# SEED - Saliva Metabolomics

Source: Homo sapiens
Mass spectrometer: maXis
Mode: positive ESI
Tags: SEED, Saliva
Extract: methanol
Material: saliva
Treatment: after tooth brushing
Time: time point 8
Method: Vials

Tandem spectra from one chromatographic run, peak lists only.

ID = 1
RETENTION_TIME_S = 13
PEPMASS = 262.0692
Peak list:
212.1270[0.048]
205.0683[0.103]
196.8796[0.104]
114.8924[0.224]
112.8959[1.000]
96.9251[0.092]

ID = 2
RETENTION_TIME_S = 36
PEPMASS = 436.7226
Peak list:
435.1686[0.186]
434.1649[1.000]
416.1807[0.030]
392.1803[0.048]
361.1933[0.026]
323.1576[0.062]
306.1301[0.028]
283.1785[0.029]
273.1154[0.024]
272.1114[0.172]
257.1978[0.027]
244.1292[0.113]
240.1708[0.029]
235.1073[0.027]
227.1027[0.025]
204.0888[0.021]
201.0708[0.101]
186.1251[0.024]
183.1117[0.021]
169.0977[0.144]
157.0978[0.064]
147.0765[0.042]
129.1025[0.033]
127.0858[0.028]
70.0647[0.039]

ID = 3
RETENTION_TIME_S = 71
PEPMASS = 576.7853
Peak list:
550.7747[0.068]
550.2703[0.248]
549.7710[0.331]
535.7678[0.079]
535.2676[0.263]
534.7660[0.283]
528.7361[0.069]
514.2705[0.151]
496.2641[0.124]
480.2352[0.068]
479.2364[0.080]
467.7486[0.068]
467.2466[0.088]
419.2245[0.126]
418.7208[0.215]
370.1989[0.069]
281.1150[0.250]
271.1266[0.087]
264.1071[0.094]
263.1035[0.446]
254.1225[0.097]
253.1190[0.767]
244.1297[0.276]
236.1117[0.122]
235.1089[0.955]
233.0928[0.423]
226.1201[0.095]
206.1020[0.131]
205.0980[1.000]
174.0763[0.124]
166.0509[0.161]
156.0677[0.076]
155.0818[0.220]
138.0547[0.182]
127.0869[0.178]
70.0645[0.120]

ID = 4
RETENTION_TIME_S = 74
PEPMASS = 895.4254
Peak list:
895.4249[1.000]
878.4082[0.042]
877.4199[0.023]
838.4004[0.015]
741.3512[0.058]
654.3103[0.017]
653.3094[0.065]
652.3062[0.184]
636.2821[0.019]
635.2795[0.057]
634.2940[0.055]
624.3089[0.013]
618.2615[0.014]
617.2643[0.014]
566.2781[0.032]
565.2739[0.097]
548.2490[0.034]
547.2633[0.014]
541.2765[0.025]
516.2394[0.021]
508.2515[0.025]
498.2329[0.027]
467.2219[0.014]
454.2411[0.027]
437.2160[0.028]
411.2010[0.013]
381.1953[0.014]
380.1953[0.055]
331.1631[0.036]
323.1735[0.022]
269.1600[0.029]
252.1344[0.017]
245.1317[0.013]
244.1297[0.120]
155.0818[0.081]
127.0878[0.043]

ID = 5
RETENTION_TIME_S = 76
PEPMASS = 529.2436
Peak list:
515.2213[0.040]
498.2379[0.037]
496.2691[0.075]
481.1942[0.047]
461.2228[0.042]
459.2094[0.037]
380.1897[0.049]
377.1802[0.050]
331.1620[0.158]
323.1720[0.038]
281.1162[0.064]
263.1032[0.138]
253.1194[0.083]
246.1343[0.056]
245.1325[0.086]
244.1300[1.000]
236.1133[0.078]
235.1101[0.330]
233.0941[0.163]
228.1066[0.037]
227.1045[0.099]
226.1173[0.097]
206.1071[0.042]
205.0987[0.230]
186.0900[0.055]
185.0928[0.077]
166.0498[0.042]
157.0990[0.081]
155.0827[0.064]
148.0789[0.051]
147.0771[0.286]
138.0539[0.092]
130.0519[0.065]
127.0860[0.058]
115.0866[0.050]
84.0451[0.048]

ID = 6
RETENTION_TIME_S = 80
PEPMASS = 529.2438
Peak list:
489.2144[0.037]
488.2129[0.075]
481.1842[0.038]
463.1825[0.037]
460.2115[0.031]
458.2001[0.035]
411.2016[0.041]
395.1853[0.035]
331.1627[0.131]
313.1530[0.033]
281.1165[0.030]
263.1039[0.171]
253.1180[0.134]
245.1317[0.173]
244.1300[1.000]
236.1122[0.070]
235.1090[0.328]
234.0976[0.029]
233.0949[0.171]
227.1042[0.102]
226.1194[0.073]
205.0975[0.221]
199.1091[0.033]
198.1232[0.037]
186.0899[0.067]
185.0932[0.039]
166.0501[0.038]
155.0810[0.069]
147.0766[0.344]
138.0564[0.050]
130.0485[0.092]
129.0667[0.035]
127.0866[0.037]
126.0563[0.029]
115.0866[0.039]
70.0641[0.061]

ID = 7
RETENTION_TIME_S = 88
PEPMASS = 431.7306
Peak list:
429.1808[0.061]
365.1634[0.083]
355.1948[0.055]
354.6909[0.072]
339.1691[0.060]
332.1219[0.053]
323.1707[0.064]
312.1693[0.052]
306.1659[0.091]
283.1392[0.129]
275.1370[0.045]
254.1268[0.121]
252.1332[0.046]
249.1391[0.047]
243.1100[0.093]
229.1354[0.049]
227.1240[0.076]
226.1196[0.246]
209.1046[0.064]
197.1040[0.110]
195.1140[0.051]
186.0892[0.073]
167.1202[0.068]
164.9301[0.046]
155.0823[0.483]
140.0831[0.068]
138.1023[0.047]
128.0892[0.083]
127.0867[1.000]
126.0539[0.069]
125.0723[0.046]
116.0706[0.058]
115.0857[0.102]
113.0727[0.049]
101.0722[0.084]
70.0643[0.202]

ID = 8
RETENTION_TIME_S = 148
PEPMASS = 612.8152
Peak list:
612.8148[0.846]
605.2789[0.136]
604.3028[0.058]
603.3335[0.081]
584.8047[0.120]
584.3076[0.173]
577.2842[0.070]
536.2808[0.062]
535.7755[0.116]
508.2461[0.070]
505.2663[0.069]
478.7396[0.063]
467.2842[0.126]
466.2794[0.490]
380.1945[0.090]
369.2245[0.072]
352.2013[0.054]
335.1459[0.061]
269.1630[0.129]
254.1626[0.212]
252.1348[0.107]
252.1093[0.047]
244.1300[0.054]
235.1198[0.064]
226.1184[0.120]
214.1272[0.065]
213.1251[0.345]
212.1402[0.049]
198.1240[0.049]
156.0847[0.104]
155.0822[0.853]
128.0888[0.094]
127.0866[1.000]
126.0553[0.052]
110.0716[0.078]
70.0648[0.209]

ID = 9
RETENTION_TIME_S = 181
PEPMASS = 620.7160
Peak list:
559.0159[0.047]
558.0182[0.286]
541.0093[0.122]
540.0057[1.000]
477.9885[0.346]
475.9921[0.224]
457.9827[0.038]
455.9870[0.195]
439.2374[0.063]
438.2347[0.277]
416.9579[0.037]
415.9758[0.129]
413.9751[0.115]
407.2252[0.036]
393.9717[0.164]
391.9749[0.047]
353.9534[0.038]
352.9485[0.029]
351.9605[0.088]
341.1831[0.070]
331.9541[0.102]
323.1713[0.060]
311.9490[0.032]
310.1755[0.030]
290.9268[0.036]
290.0073[0.029]
289.9449[0.065]
287.9496[0.030]
269.9369[0.031]
245.0743[0.031]
227.1142[0.032]
226.1177[0.120]
213.1257[0.044]
195.1143[0.044]
86.0967[0.028]
70.0652[0.038]

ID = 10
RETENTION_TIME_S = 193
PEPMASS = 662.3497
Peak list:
641.3264[0.038]
614.8007[0.031]
614.2981[0.046]
544.2768[0.094]
529.3102[0.035]
489.2651[0.034]
471.2582[0.066]
453.2480[0.069]
435.2363[0.044]
430.7368[0.029]
381.7107[0.080]
372.7086[0.035]
364.2049[0.036]
363.7009[0.051]
363.2023[0.038]
348.6967[0.033]
342.1882[0.049]
333.6849[0.034]
333.1837[0.111]
324.6801[0.073]
324.1800[0.101]
315.6765[0.081]
315.1753[0.159]
301.1770[0.041]
300.1703[0.067]
285.1595[0.050]
280.1385[0.196]
279.1343[1.000]
276.1542[0.036]
267.1520[0.063]
266.1513[0.059]
197.1037[0.097]
195.1121[0.045]
136.0763[0.037]
120.0826[0.031]
70.0657[0.102]

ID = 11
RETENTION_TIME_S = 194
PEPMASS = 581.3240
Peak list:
557.3077[0.031]
544.2764[0.066]
529.3134[0.079]
521.3189[0.044]
503.2970[0.033]
432.2616[0.046]
424.2671[0.090]
407.2430[0.047]
406.7423[0.037]
363.2038[0.043]
358.7184[0.059]
358.2170[0.133]
335.2082[0.065]
328.2173[0.067]
327.2148[0.371]
310.6926[0.030]
310.1916[0.182]
309.6900[0.358]
309.1950[0.034]
299.2199[0.087]
295.6924[0.077]
280.1374[0.178]
279.1346[1.000]
266.1512[0.043]
261.1638[0.376]
253.1489[0.036]
247.1665[0.148]
238.1555[0.032]
214.1305[0.173]
213.1385[0.097]
199.1410[0.055]
197.1035[0.125]
195.1135[0.088]
167.1179[0.031]
126.0546[0.039]
70.0651[0.162]

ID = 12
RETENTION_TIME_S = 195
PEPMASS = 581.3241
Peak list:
557.3055[0.030]
544.2771[0.056]
530.3184[0.027]
529.3123[0.069]
521.3204[0.036]
503.3003[0.035]
432.2610[0.056]
424.2656[0.082]
407.2423[0.044]
406.7422[0.035]
363.2042[0.043]
358.7179[0.056]
358.2158[0.146]
335.2071[0.058]
328.2179[0.070]
327.2144[0.357]
310.6925[0.033]
310.1904[0.179]
309.6901[0.361]
299.2195[0.076]
295.6934[0.061]
280.1375[0.168]
279.1343[1.000]
266.1504[0.048]
261.1640[0.363]
253.1471[0.027]
247.1664[0.132]
238.1564[0.026]
214.1302[0.169]
213.1384[0.108]
199.1413[0.050]
197.1031[0.114]
195.1141[0.095]
182.0800[0.027]
126.0550[0.047]
70.0652[0.197]

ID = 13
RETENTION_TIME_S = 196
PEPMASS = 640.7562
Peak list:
585.2336[0.034]
559.1796[0.039]
490.2278[0.035]
422.1691[0.056]
411.1525[0.094]
393.1399[0.073]
391.1971[0.036]
377.1451[0.040]
365.1454[0.058]
336.1203[0.062]
291.1003[0.044]
290.1178[0.036]
279.0985[0.149]
278.1160[0.058]
277.1563[0.065]
259.1042[0.048]
251.1040[0.097]
250.1205[0.072]
249.1600[0.121]
248.0881[0.270]
233.0930[0.051]
231.0615[0.204]
230.0781[0.078]
221.0919[0.038]
213.0514[0.093]
202.0839[0.082]
188.0673[0.033]
185.0565[0.067]
171.0395[0.043]
145.0617[0.037]
137.0788[0.129]
136.0760[1.000]
133.0607[0.344]
127.0510[0.034]
87.0554[0.035]
86.0969[0.043]

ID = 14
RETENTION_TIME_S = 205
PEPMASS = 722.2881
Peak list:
709.8488[0.050]
706.8378[0.067]
585.2311[0.057]
540.2087[0.048]
490.2309[0.059]
471.1812[0.052]
422.1736[0.075]
412.1533[0.046]
411.1518[0.110]
405.1409[0.058]
394.1301[0.053]
365.1452[0.047]
336.1218[0.240]
280.1034[0.054]
279.1326[0.064]
279.0987[0.245]
277.1528[0.096]
259.1015[0.054]
251.1026[0.091]
250.1195[0.075]
249.1598[0.089]
249.0906[0.054]
248.0869[0.436]
233.0931[0.056]
231.0605[0.255]
230.0799[0.054]
221.0929[0.077]
213.0515[0.084]
188.0678[0.054]
137.0795[0.093]
136.0758[1.000]
133.0612[0.440]
119.0482[0.054]
87.0549[0.084]
86.0951[0.104]
70.0640[0.050]

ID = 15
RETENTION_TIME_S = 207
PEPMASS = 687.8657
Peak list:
687.8651[1.000]
678.8572[0.018]
632.3303[0.029]
631.8282[0.053]
631.3271[0.080]
619.3158[0.016]
618.3092[0.057]
578.3145[0.014]
545.2824[0.015]
536.2946[0.017]
497.2553[0.032]
496.7568[0.051]
481.2838[0.057]
480.2804[0.223]
474.7559[0.015]
448.7299[0.016]
448.2301[0.025]
440.2333[0.015]
434.7352[0.026]
434.2326[0.057]
425.7207[0.020]
384.2347[0.020]
383.2299[0.067]
367.1979[0.025]
358.1859[0.023]
318.1715[0.016]
304.1765[0.014]
286.1767[0.036]
268.1397[0.054]
252.1360[0.026]
240.1460[0.028]
230.1601[0.027]
229.1547[0.130]
169.1334[0.015]
155.0815[0.018]
70.0650[0.065]

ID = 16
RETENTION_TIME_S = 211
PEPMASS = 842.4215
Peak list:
840.4459[0.060]
828.4327[0.092]
827.4301[0.134]
799.4484[0.039]
697.2890[0.049]
691.2693[0.048]
632.2982[0.046]
614.2982[0.047]
565.3014[0.044]
504.2574[0.041]
403.2177[0.049]
390.1747[0.043]
389.1830[0.135]
374.2104[0.075]
355.1647[0.125]
354.1758[0.082]
341.1949[0.048]
339.1649[0.050]
316.1870[0.132]
278.1516[0.079]
246.1395[0.044]
245.1330[0.190]
244.1297[1.000]
233.1279[0.059]
227.1038[0.063]
226.1179[0.163]
195.1146[0.067]
186.1242[0.058]
185.0930[0.084]
155.0797[0.075]
148.0757[0.038]
147.0781[0.183]
136.0761[0.070]
127.0862[0.085]
126.0568[0.085]
84.0452[0.069]

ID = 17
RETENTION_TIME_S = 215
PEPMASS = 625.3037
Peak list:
623.0305[0.277]
622.0278[1.000]
558.0164[0.048]
541.0080[0.021]
540.0048[0.121]
477.9904[0.049]
475.9914[0.026]
455.9846[0.022]
415.9729[0.020]
393.9703[0.031]
310.2135[0.032]
279.1336[0.023]
211.1439[0.022]
136.0763[0.020]

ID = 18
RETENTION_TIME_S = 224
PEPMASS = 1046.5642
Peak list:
1046.5629[0.841]
932.5054[0.030]
931.5013[0.063]
878.4651[0.021]
877.4615[0.064]
876.4598[0.126]
731.3969[0.097]
730.3942[0.414]
729.3910[1.000]
706.3906[0.041]
634.3455[0.033]
633.3422[0.131]
632.3394[0.398]
615.3275[0.022]
614.3277[0.054]
610.3416[0.041]
609.3383[0.114]
581.3470[0.025]
537.2911[0.032]
536.2894[0.157]
535.2872[0.520]
517.2749[0.024]
513.2906[0.032]
512.2861[0.101]
484.2900[0.034]
439.2373[0.050]
438.2341[0.213]
420.2207[0.038]
415.2336[0.061]
365.2181[0.023]
341.1815[0.046]
318.1821[0.027]
226.1189[0.046]
195.1133[0.024]
120.0807[0.029]

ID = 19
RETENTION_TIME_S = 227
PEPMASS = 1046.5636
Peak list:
1046.5642[0.849]
932.5043[0.038]
931.5005[0.062]
877.4645[0.069]
876.4603[0.134]
731.3961[0.097]
730.3945[0.423]
729.3920[1.000]
706.3918[0.042]
634.3442[0.026]
633.3419[0.123]
632.3398[0.405]
615.3265[0.024]
614.3297[0.047]
610.3430[0.038]
609.3382[0.107]
581.3441[0.023]
537.2943[0.028]
536.2908[0.139]
535.2868[0.495]
513.2892[0.028]
512.2866[0.090]
484.2926[0.027]
439.2384[0.047]
438.2350[0.201]
420.2242[0.034]
415.2336[0.047]
341.1819[0.050]
318.1816[0.033]
226.1197[0.039]
195.1136[0.021]
120.0808[0.022]

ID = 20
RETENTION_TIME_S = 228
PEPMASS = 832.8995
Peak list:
779.4266[0.050]
642.3214[0.027]
585.3084[0.032]
584.3092[0.071]
583.3072[0.193]
566.2827[0.047]
551.2788[0.033]
470.2038[0.033]
446.2046[0.066]
413.1807[0.025]
389.1818[0.080]
357.2129[0.043]
356.1634[0.066]
355.1607[0.344]
340.1905[0.040]
339.2032[0.078]
335.1727[0.037]
327.1685[0.033]
318.1454[0.046]
278.1132[0.054]
261.1253[0.030]
244.1287[0.098]
233.1291[0.057]
230.1579[0.144]
229.1551[1.000]
227.1030[0.162]
221.0926[0.049]
209.0938[0.043]
199.1074[0.054]
193.0976[0.068]
169.1338[0.030]
155.0819[0.048]
136.0761[0.094]
132.1018[0.039]
101.0707[0.037]
70.0651[0.077]

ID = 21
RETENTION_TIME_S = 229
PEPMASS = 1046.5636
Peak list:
1046.5638[0.740]
932.5112[0.033]
931.5013[0.054]
878.4712[0.022]
877.4645[0.061]
876.4594[0.151]
732.4012[0.022]
731.3970[0.088]
730.3950[0.387]
729.3907[1.000]
706.3903[0.038]
634.3436[0.034]
633.3433[0.124]
632.3395[0.375]
615.3303[0.021]
614.3315[0.048]
610.3400[0.035]
609.3375[0.115]
581.3441[0.022]
537.2956[0.022]
536.2892[0.135]
535.2870[0.495]
517.2750[0.022]
513.2903[0.028]
512.2861[0.115]
484.2903[0.023]
439.2386[0.054]
438.2339[0.181]
420.2230[0.028]
415.2340[0.063]
341.1816[0.059]
318.1812[0.038]
268.1653[0.020]
245.1307[0.021]
226.1192[0.046]
195.1118[0.030]

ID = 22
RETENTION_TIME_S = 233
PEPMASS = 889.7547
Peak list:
886.3688[0.056]
858.4160[0.056]
857.4134[0.085]
777.3531[0.033]
728.3569[0.040]
632.3004[0.083]
615.2957[0.056]
614.2919[0.120]
599.3204[0.034]
586.2944[0.034]
565.2974[0.041]
486.2346[0.065]
446.2037[0.036]
390.1854[0.068]
389.1812[0.300]
374.2082[0.058]
372.1850[0.033]
356.1638[0.043]
355.1608[0.197]
354.1786[0.039]
278.1505[0.060]
278.1151[0.033]
261.1237[0.072]
245.1322[0.133]
244.1291[1.000]
233.1284[0.109]
227.1030[0.113]
226.1191[0.156]
211.1442[0.049]
193.0970[0.032]
183.1490[0.049]
169.1335[0.031]
147.0763[0.171]
136.0759[0.116]
101.0714[0.049]
70.0647[0.047]

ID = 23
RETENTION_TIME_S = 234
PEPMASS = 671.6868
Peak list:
665.8665[0.067]
665.3629[0.134]
664.8641[0.189]
622.8214[0.044]
622.3201[0.061]
585.3021[0.065]
574.7969[0.064]
574.2931[0.107]
573.7921[0.251]
497.2573[0.047]
496.7574[0.050]
462.2705[0.035]
448.7369[0.040]
448.2339[0.052]
434.2740[0.054]
324.1748[0.048]
323.1716[0.168]
295.1751[0.077]
268.1405[0.042]
265.1480[0.043]
264.1423[0.158]
263.1390[1.000]
252.1338[0.059]
226.1200[0.082]
212.1406[0.149]
198.1240[0.057]
195.1140[0.079]
167.1184[0.035]
166.0868[0.078]
155.0813[0.041]
120.0805[0.039]
115.0871[0.046]
101.0713[0.040]
70.0652[0.175]

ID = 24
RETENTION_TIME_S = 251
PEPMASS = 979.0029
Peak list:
863.4530[0.121]
862.4488[0.464]
861.4469[0.807]
765.3991[0.071]
764.3946[0.135]
703.3605[0.063]
702.3599[0.113]
695.3516[0.066]
694.3589[0.063]
693.8610[0.067]
669.3462[0.063]
668.3444[0.350]
667.3423[0.817]
645.8345[0.093]
645.3333[0.093]
638.3276[0.074]
597.8119[0.083]
597.3099[0.284]
596.8093[0.383]
571.2939[0.222]
570.2897[0.597]
548.7827[0.122]
548.2819[0.259]
498.7508[0.088]
475.2444[0.072]
474.2418[0.302]
473.2381[1.000]
394.2079[0.165]
377.1895[0.137]
376.1864[0.788]
323.1710[0.079]
279.1343[0.236]
264.1705[0.092]
195.1133[0.103]
167.1178[0.093]
126.0547[0.088]

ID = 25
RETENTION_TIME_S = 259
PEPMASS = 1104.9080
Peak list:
1104.9081[0.195]
882.7963[0.064]
876.4651[0.072]
875.9604[0.111]
875.4621[0.110]
863.4540[0.108]
862.4517[0.370]
861.4489[0.764]
851.1154[0.083]
850.7817[0.148]
850.4464[0.218]
850.1132[0.126]
818.7650[0.082]
818.4278[0.169]
818.0954[0.216]
817.7606[0.168]
785.4089[0.076]
785.0726[0.112]
784.7361[0.080]
764.3948[0.104]
714.8823[0.132]
714.3791[0.160]
668.3466[0.252]
667.3441[0.621]
571.2950[0.223]
570.2916[0.696]
474.2421[0.272]
473.2394[1.000]
377.1906[0.213]
376.1869[0.985]
302.1510[0.067]
279.1343[0.249]
264.1711[0.114]
195.1133[0.120]
167.1181[0.090]
70.0646[0.064]

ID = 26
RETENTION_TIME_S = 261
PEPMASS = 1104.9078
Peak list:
1104.9080[0.145]
876.4653[0.065]
875.9634[0.129]
875.4609[0.136]
863.4540[0.096]
862.4528[0.316]
861.4496[0.650]
851.1124[0.070]
850.7776[0.130]
850.4459[0.154]
850.1097[0.117]
818.7640[0.084]
818.4276[0.145]
818.0946[0.226]
817.7604[0.161]
785.4088[0.074]
785.0731[0.110]
784.7390[0.085]
764.3956[0.119]
714.8811[0.140]
714.3790[0.161]
668.3480[0.232]
667.3447[0.639]
571.2941[0.208]
570.2917[0.659]
474.2425[0.268]
473.2396[1.000]
377.1905[0.200]
376.1869[0.909]
302.1512[0.065]
279.1345[0.261]
264.1714[0.105]
195.1132[0.130]
167.1182[0.104]
126.0550[0.081]
70.0651[0.080]

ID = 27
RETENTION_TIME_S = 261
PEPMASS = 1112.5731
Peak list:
1112.5715[1.000]
1105.5764[0.052]
1105.2404[0.082]
1104.9082[0.077]
1024.5219[0.051]
875.9667[0.043]
875.4605[0.054]
863.4532[0.085]
862.4523[0.306]
861.4485[0.604]
850.7787[0.044]
850.4440[0.065]
850.1089[0.041]
838.9214[0.060]
838.6696[0.069]
838.4208[0.065]
818.4298[0.050]
818.0970[0.068]
764.3973[0.093]
714.8798[0.047]
714.3787[0.074]
669.3501[0.045]
668.3478[0.191]
667.3443[0.506]
661.3666[0.047]
571.2941[0.129]
570.2912[0.391]
474.2417[0.151]
473.2391[0.597]
377.1899[0.101]
376.1872[0.415]
323.1723[0.044]
279.1351[0.118]
264.1707[0.074]
195.1135[0.072]
167.1183[0.045]

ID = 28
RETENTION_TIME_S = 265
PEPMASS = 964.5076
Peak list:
862.4534[0.308]
861.4493[0.684]
765.4006[0.102]
764.3975[0.140]
725.3743[0.112]
702.3597[0.190]
668.3464[0.333]
667.3454[0.714]
664.8575[0.121]
603.2978[0.104]
575.3033[0.135]
571.2916[0.172]
570.2930[0.724]
552.2971[0.115]
503.7775[0.174]
475.2476[0.135]
474.2433[0.436]
473.2394[0.928]
456.2277[0.131]
449.2386[0.124]
448.7361[0.117]
430.2466[0.153]
401.2197[0.130]
400.2113[0.250]
377.1880[0.276]
376.1885[1.000]
331.1787[0.141]
323.1723[0.302]
302.1498[0.225]
279.1346[0.487]
264.1736[0.116]
212.1415[0.136]
195.1138[0.326]
167.1182[0.152]
126.0549[0.123]
70.0659[0.117]

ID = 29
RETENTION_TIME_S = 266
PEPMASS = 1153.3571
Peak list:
1081.0808[0.039]
1080.5807[0.095]
1080.0787[0.132]
1079.5741[0.105]
983.5266[0.056]
983.0240[0.075]
982.5253[0.090]
940.5118[0.039]
934.4944[0.051]
933.9910[0.042]
886.4728[0.035]
885.9703[0.039]
885.4750[0.052]
875.9608[0.046]
875.4631[0.049]
850.7804[0.035]
850.4454[0.034]
837.4476[0.046]
836.9427[0.037]
836.4363[0.067]
835.4310[0.103]
818.4338[0.038]
818.0939[0.060]
817.7598[0.047]
785.0728[0.035]
714.3773[0.032]
662.8652[0.044]
662.3613[0.066]
641.3289[0.050]
544.2776[0.083]
280.1383[0.169]
279.1346[1.000]
264.1715[0.034]
195.1134[0.064]
126.0559[0.036]
70.0650[0.055]

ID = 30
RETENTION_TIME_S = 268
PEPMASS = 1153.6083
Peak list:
1081.0789[0.034]
1080.5773[0.091]
1080.0776[0.149]
1079.5724[0.122]
1026.5369[0.037]
983.5264[0.061]
983.0182[0.081]
982.5190[0.090]
941.0125[0.035]
940.5131[0.034]
934.5016[0.067]
934.0001[0.053]
885.9716[0.058]
885.4668[0.055]
875.9684[0.057]
875.4610[0.066]
850.7812[0.038]
850.4469[0.046]
850.1101[0.052]
837.4430[0.036]
836.4335[0.061]
835.4329[0.119]
818.4280[0.043]
818.0960[0.068]
817.7603[0.061]
785.0713[0.040]
710.8922[0.042]
662.8655[0.061]
662.3646[0.069]
641.3297[0.063]
544.2775[0.090]
280.1370[0.180]
279.1343[1.000]
264.1690[0.037]
195.1120[0.036]
70.0647[0.053]

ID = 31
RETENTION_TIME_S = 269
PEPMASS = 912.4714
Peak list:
863.4437[0.148]
862.4505[0.358]
861.4473[0.750]
851.4447[0.217]
850.4437[0.525]
764.3984[0.202]
703.3635[0.122]
702.3617[0.292]
668.3480[0.407]
667.3445[0.736]
575.2979[0.184]
571.2933[0.210]
570.2876[0.607]
533.3033[0.125]
474.2458[0.393]
473.2402[1.000]
458.2424[0.159]
448.7380[0.138]
430.2426[0.133]
401.2159[0.188]
400.2096[0.174]
377.1900[0.234]
376.1873[0.821]
373.2223[0.117]
346.6946[0.137]
323.1703[0.333]
303.1526[0.142]
302.1505[0.561]
292.1665[0.163]
279.1348[0.523]
274.1576[0.122]
217.1346[0.211]
195.1118[0.264]
167.1183[0.191]
155.0812[0.236]
126.0554[0.147]

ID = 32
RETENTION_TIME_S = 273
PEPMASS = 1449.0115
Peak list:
1449.0148[0.034]
1445.1079[0.026]
1444.7709[0.038]
1444.4342[0.035]
1259.9987[0.028]
1259.6676[0.053]
1259.3336[0.074]
1258.9989[0.064]
1258.6641[0.028]
1226.6427[0.021]
877.4625[0.061]
876.4603[0.107]
732.3850[0.020]
731.3973[0.095]
730.3947[0.401]
729.3918[1.000]
633.3427[0.095]
632.3395[0.269]
615.3304[0.055]
614.3297[0.139]
536.2900[0.116]
535.2868[0.410]
517.2762[0.039]
472.2210[0.022]
439.2376[0.056]
438.2355[0.217]
420.2249[0.052]
341.1824[0.044]
323.1719[0.024]
264.1720[0.037]
226.1184[0.040]
195.1139[0.031]
167.1182[0.021]

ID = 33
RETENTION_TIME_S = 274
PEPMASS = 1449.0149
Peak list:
1449.0203[0.030]
1445.0995[0.024]
1444.7698[0.039]
1444.4331[0.024]
1260.0013[0.032]
1259.6705[0.049]
1259.3352[0.074]
1259.0017[0.076]
1258.6616[0.030]
1226.6367[0.022]
877.4630[0.058]
876.4599[0.095]
732.3901[0.027]
731.3970[0.103]
730.3953[0.415]
729.3920[1.000]
634.3459[0.024]
633.3438[0.095]
632.3397[0.299]
615.3317[0.045]
614.3290[0.164]
557.3074[0.024]
537.2960[0.025]
536.2899[0.122]
535.2881[0.438]
517.2769[0.050]
439.2378[0.066]
438.2346[0.239]
420.2249[0.063]
361.2242[0.022]
341.1837[0.057]
323.1730[0.029]
264.1725[0.039]
226.1199[0.045]
195.1135[0.037]
167.1182[0.023]

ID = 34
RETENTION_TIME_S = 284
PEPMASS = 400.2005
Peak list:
395.1960[0.030]
384.1919[0.050]
378.1894[0.033]
350.1785[0.035]
321.1656[0.108]
294.1638[0.040]
277.1411[0.061]
275.1238[0.029]
267.1118[0.113]
252.1452[0.037]
247.1325[0.035]
241.1307[0.032]
240.1303[0.040]
239.1127[0.072]
235.1192[0.086]
232.1272[0.076]
231.1256[0.269]
225.0984[0.063]
221.1062[0.047]
202.1078[0.076]
197.1044[0.040]
194.0918[0.096]
176.1187[0.088]
176.0819[0.050]
166.0632[0.046]
165.0785[0.031]
155.0929[0.049]
152.0840[0.038]
129.1024[0.061]
120.0812[0.211]
113.0714[0.029]
111.0741[0.078]
110.0715[1.000]
102.0553[0.030]
84.0806[0.029]
70.0642[0.075]

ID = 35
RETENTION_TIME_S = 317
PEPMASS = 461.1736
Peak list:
405.1464[0.077]
391.1346[0.021]
389.1376[0.058]
388.1414[0.092]
387.1361[0.597]
371.1278[0.039]
370.1315[0.078]
369.1255[0.520]
283.0966[0.030]
264.9919[0.149]
248.9804[0.061]
247.9843[0.046]
246.9801[0.802]
230.9629[0.027]
229.9756[0.022]
228.9698[1.000]
210.9570[0.086]
167.0235[0.096]
150.0162[0.029]
149.0118[0.229]
136.9210[0.038]
131.0017[0.407]
112.9914[0.030]
110.0717[0.065]

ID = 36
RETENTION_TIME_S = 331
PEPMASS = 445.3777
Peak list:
252.1947[0.129]
235.1867[0.146]
234.1837[1.000]
133.0655[0.088]

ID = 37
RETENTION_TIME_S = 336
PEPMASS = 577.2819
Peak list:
329.1365[0.043]
313.1259[0.059]
312.1316[0.178]
311.1277[1.000]
142.9390[0.231]

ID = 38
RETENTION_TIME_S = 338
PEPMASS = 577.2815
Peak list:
329.1369[0.038]
313.1267[0.052]
312.1303[0.167]
311.1271[1.000]
142.9391[0.225]

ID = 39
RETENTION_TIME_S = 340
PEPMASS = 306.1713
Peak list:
243.1626[0.050]
190.9534[0.169]
172.9437[0.279]
154.9330[0.430]
137.0595[0.133]
136.9219[1.000]
121.1041[0.042]

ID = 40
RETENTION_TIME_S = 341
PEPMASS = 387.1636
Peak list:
359.1414[0.109]
342.1339[0.049]
341.1325[0.288]
324.1203[0.046]
323.1220[0.231]
309.1842[0.021]
306.1124[0.034]
305.1101[0.198]
272.8310[0.025]
243.1616[0.022]
225.1565[0.022]
208.9667[0.045]
192.9488[0.024]
190.9547[0.260]
174.9405[0.027]
172.9433[0.386]
156.9369[0.030]
155.9334[0.021]
154.9322[0.658]
140.9155[0.034]
138.9191[0.051]
136.9223[1.000]
